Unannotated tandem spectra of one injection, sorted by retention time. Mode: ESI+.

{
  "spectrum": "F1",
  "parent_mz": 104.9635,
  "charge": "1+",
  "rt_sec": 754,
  "Mz": [68.9184, 71.9029, 72.0833, 81.0009, 90.9484, 91.0582, 93.0373, 95.0169, 96.9958],
  "rel_int": [538, 556, 574, 793, 2073, 10000, 1215, 2625, 844]
}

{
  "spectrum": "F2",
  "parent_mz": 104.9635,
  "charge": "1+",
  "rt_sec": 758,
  "Mz": [64.8849, 81.0011, 90.9483, 91.0582, 93.0374, 95.0167, 95.0198, 95.0499, 96.9958],
  "rel_int": [534, 2532, 884, 10000, 2076, 2695, 597, 865, 1483]
}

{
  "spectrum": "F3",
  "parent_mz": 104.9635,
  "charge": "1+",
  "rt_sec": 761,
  "Mz": [60.9571, 81.0009, 90.9485, 91.0577, 93.0373, 95.0166, 95.0500, 96.9958],
  "rel_int": [467, 977, 2981, 10000, 911, 1725, 685, 1486]
}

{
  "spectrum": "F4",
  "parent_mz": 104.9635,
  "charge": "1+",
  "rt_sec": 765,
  "Mz": [52.9052, 69.0740, 81.0009, 89.9629, 90.9483, 91.0577, 93.0374, 95.0168, 95.0501, 96.9960],
  "rel_int": [518, 577, 881, 539, 1788, 10000, 1033, 2805, 740, 2216]
}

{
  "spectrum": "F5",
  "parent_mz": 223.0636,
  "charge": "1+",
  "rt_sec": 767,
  "Mz": [52.0849, 55.7370, 71.3863, 73.0037, 84.6472, 157.1423, 163.0827, 173.5211],
  "rel_int": [563, 518, 582, 588, 562, 517, 530, 10000]
}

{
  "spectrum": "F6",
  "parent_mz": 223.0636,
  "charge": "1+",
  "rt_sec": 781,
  "Mz": [84.0043, 103.0254, 120.0910, 131.9877, 165.9377, 207.7745, 209.0137],
  "rel_int": [9785, 8726, 9141, 10000, 9004, 8862, 9995]
}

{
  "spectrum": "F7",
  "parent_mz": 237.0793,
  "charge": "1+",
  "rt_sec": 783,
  "Mz": [89.0372, 91.0581, 91.9423, 223.0655, 237.0812],
  "rel_int": [2136, 4062, 2158, 10000, 2566]
}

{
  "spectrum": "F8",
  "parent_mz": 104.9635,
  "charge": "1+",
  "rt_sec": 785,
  "Mz": [81.0009, 90.9485, 91.0576, 93.0372, 95.0168, 95.0499, 96.9960],
  "rel_int": [1555, 2266, 10000, 1057, 1636, 1053, 1820]
}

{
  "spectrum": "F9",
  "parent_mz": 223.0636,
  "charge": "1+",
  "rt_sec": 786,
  "Mz": [55.9950, 91.9564, 102.0991, 131.9870, 178.1531, 209.0125],
  "rel_int": [6646, 7822, 7061, 7300, 6680, 10000]
}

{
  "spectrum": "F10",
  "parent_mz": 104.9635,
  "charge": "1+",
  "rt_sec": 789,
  "Mz": [54.0454, 65.9886, 81.0010, 90.9486, 91.0582, 91.8669, 93.0373, 95.0168, 95.0500, 96.9955],
  "rel_int": [286, 336, 1458, 1886, 10000, 272, 656, 2157, 707, 2452]
}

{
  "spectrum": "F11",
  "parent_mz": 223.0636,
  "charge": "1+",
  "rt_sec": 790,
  "Mz": [83.0220, 84.0782, 174.7991, 181.8095],
  "rel_int": [8853, 8877, 10000, 9844]
}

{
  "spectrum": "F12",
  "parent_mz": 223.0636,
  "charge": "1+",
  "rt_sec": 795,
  "Mz": [66.3360, 70.8043, 72.2830, 95.9950, 173.5178, 173.5271, 209.0132],
  "rel_int": [2025, 1833, 2037, 2170, 9790, 10000, 2573]
}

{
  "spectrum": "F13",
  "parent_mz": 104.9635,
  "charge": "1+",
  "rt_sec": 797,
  "Mz": [57.9023, 63.9978, 70.0541, 75.0870, 81.0009, 90.9485, 91.0576, 92.9111, 93.0372, 95.0167, 95.0496, 96.9955, 97.8661],
  "rel_int": [263, 271, 285, 312, 1593, 1486, 10000, 259, 508, 2742, 428, 2350, 273]
}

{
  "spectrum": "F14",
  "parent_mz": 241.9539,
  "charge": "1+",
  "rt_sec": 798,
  "Mz": [51.8978, 82.0445, 84.8955, 102.1035, 160.8194, 169.9330, 186.9368, 196.9211, 224.2363],
  "rel_int": [433, 502, 473, 450, 446, 10000, 593, 685, 471]
}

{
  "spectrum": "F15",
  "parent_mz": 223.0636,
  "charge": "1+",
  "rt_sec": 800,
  "Mz": [62.0463, 81.5029, 92.5181, 173.5226, 180.6131, 195.2636, 209.0131],
  "rel_int": [1302, 1401, 1244, 10000, 1261, 1262, 2739]
}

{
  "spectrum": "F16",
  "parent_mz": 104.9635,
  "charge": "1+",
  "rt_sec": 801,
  "Mz": [56.0391, 80.9985, 81.0010, 86.0921, 90.9480, 91.0582, 93.0374, 95.0162, 95.0498, 96.9961],
  "rel_int": [281, 382, 1644, 263, 1831, 10000, 493, 1880, 325, 2703]
}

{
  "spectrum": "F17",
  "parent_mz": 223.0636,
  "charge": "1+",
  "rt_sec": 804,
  "Mz": [51.9638, 73.9697, 131.8926, 209.0129],
  "rel_int": [5728, 6768, 6157, 10000]
}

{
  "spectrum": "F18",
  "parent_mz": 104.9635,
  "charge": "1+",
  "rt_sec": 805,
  "Mz": [54.9029, 61.9578, 81.0011, 90.9480, 91.0577, 93.0375, 95.0162, 95.0499, 96.9955],
  "rel_int": [249, 247, 1890, 2100, 10000, 1355, 2006, 959, 1898]
}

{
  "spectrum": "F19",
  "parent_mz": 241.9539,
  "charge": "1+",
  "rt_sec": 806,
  "Mz": [75.0716, 131.9415, 163.1823, 169.9331, 196.9216],
  "rel_int": [406, 471, 421, 10000, 470]
}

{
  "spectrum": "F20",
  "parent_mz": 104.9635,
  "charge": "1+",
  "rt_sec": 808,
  "Mz": [81.0010, 90.9456, 90.9485, 91.0576, 93.0373, 95.0167, 95.0497, 95.8607, 96.9955],
  "rel_int": [1901, 329, 1670, 10000, 599, 1770, 334, 278, 2161]
}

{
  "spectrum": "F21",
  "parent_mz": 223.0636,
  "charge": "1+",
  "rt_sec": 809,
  "Mz": [53.9385, 91.9562, 135.0124, 140.9877, 180.9631, 209.0132],
  "rel_int": [6650, 7051, 7642, 7100, 7329, 10000]
}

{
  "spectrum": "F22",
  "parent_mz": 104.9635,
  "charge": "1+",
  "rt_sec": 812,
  "Mz": [81.0010, 86.0934, 90.9485, 91.0582, 93.0375, 95.0167, 95.0498, 96.9960],
  "rel_int": [1918, 270, 1935, 10000, 1155, 2178, 628, 2290]
}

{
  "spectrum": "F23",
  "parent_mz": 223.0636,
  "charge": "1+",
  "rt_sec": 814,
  "Mz": [61.9464, 68.8816, 71.9222, 77.0013, 88.0061, 146.9740, 206.8416, 209.0130],
  "rel_int": [5977, 5332, 4719, 5405, 5337, 6201, 5801, 10000]
}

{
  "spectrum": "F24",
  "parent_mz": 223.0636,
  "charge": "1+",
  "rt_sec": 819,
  "Mz": [152.0386, 188.8041, 209.0128, 218.0184],
  "rel_int": [6338, 6743, 10000, 6548]
}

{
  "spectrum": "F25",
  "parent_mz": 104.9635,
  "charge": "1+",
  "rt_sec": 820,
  "Mz": [59.8869, 81.0011, 90.9485, 91.0582, 93.0374, 95.0168, 95.0499, 96.9955],
  "rel_int": [305, 2052, 2019, 10000, 721, 2493, 1080, 2539]
}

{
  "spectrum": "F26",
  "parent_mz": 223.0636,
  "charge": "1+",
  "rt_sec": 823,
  "Mz": [87.0097, 202.2291, 209.0132, 209.9088],
  "rel_int": [5923, 5542, 10000, 5234]
}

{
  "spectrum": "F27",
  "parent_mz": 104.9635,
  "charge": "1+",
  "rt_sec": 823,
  "Mz": [71.0083, 80.9985, 81.0010, 90.9485, 91.0582, 93.0375, 95.0162, 95.0501, 96.9955],
  "rel_int": [278, 352, 1631, 1758, 10000, 1177, 2227, 1205, 2125]
}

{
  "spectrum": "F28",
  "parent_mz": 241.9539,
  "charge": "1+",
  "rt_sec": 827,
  "Mz": [66.3429, 89.3792, 169.9331, 173.5174, 173.5271, 186.9365, 196.9212],
  "rel_int": [610, 527, 10000, 2668, 3325, 583, 608]
}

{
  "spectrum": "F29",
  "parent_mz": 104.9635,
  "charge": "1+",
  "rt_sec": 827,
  "Mz": [79.0216, 81.0010, 90.9485, 91.0576, 93.0374, 95.0162, 95.0501, 96.9960],
  "rel_int": [419, 2169, 1713, 10000, 1299, 2834, 1204, 2428]
}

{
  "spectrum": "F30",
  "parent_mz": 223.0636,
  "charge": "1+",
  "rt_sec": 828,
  "Mz": [66.0292, 100.0084, 101.0751, 103.9797, 110.9374, 137.8601, 209.0126],
  "rel_int": [4248, 4207, 4160, 4839, 4199, 4187, 10000]
}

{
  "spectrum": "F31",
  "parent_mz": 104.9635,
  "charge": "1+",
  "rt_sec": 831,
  "Mz": [69.0618, 81.0006, 90.9485, 91.0582, 93.0374, 95.0163, 95.0498, 96.9955],
  "rel_int": [271, 1926, 1476, 10000, 668, 2340, 1150, 2469]
}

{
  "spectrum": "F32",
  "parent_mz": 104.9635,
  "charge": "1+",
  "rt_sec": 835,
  "Mz": [70.0887, 79.0214, 81.0005, 90.9485, 91.0582, 93.0372, 95.0163, 95.0500, 96.9961, 103.0548],
  "rel_int": [292, 252, 2008, 1226, 10000, 972, 2208, 1174, 2037, 276]
}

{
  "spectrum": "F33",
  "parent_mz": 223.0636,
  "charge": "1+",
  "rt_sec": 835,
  "Mz": [78.9314, 82.1114, 82.9060, 89.9382, 90.8981, 102.1306, 174.8592, 209.0134],
  "rel_int": [4531, 4766, 4490, 4810, 4580, 4944, 5190, 10000]
}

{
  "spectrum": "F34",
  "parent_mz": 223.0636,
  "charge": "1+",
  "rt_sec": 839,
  "Mz": [59.9838, 75.0848, 126.1549, 128.9138, 140.9548, 153.0226, 171.2054, 209.0132],
  "rel_int": [5400, 4678, 5518, 4512, 5376, 5186, 4661, 10000]
}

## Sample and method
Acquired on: Thermo Fusion
Run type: standard
Material: metabolite standards
Study: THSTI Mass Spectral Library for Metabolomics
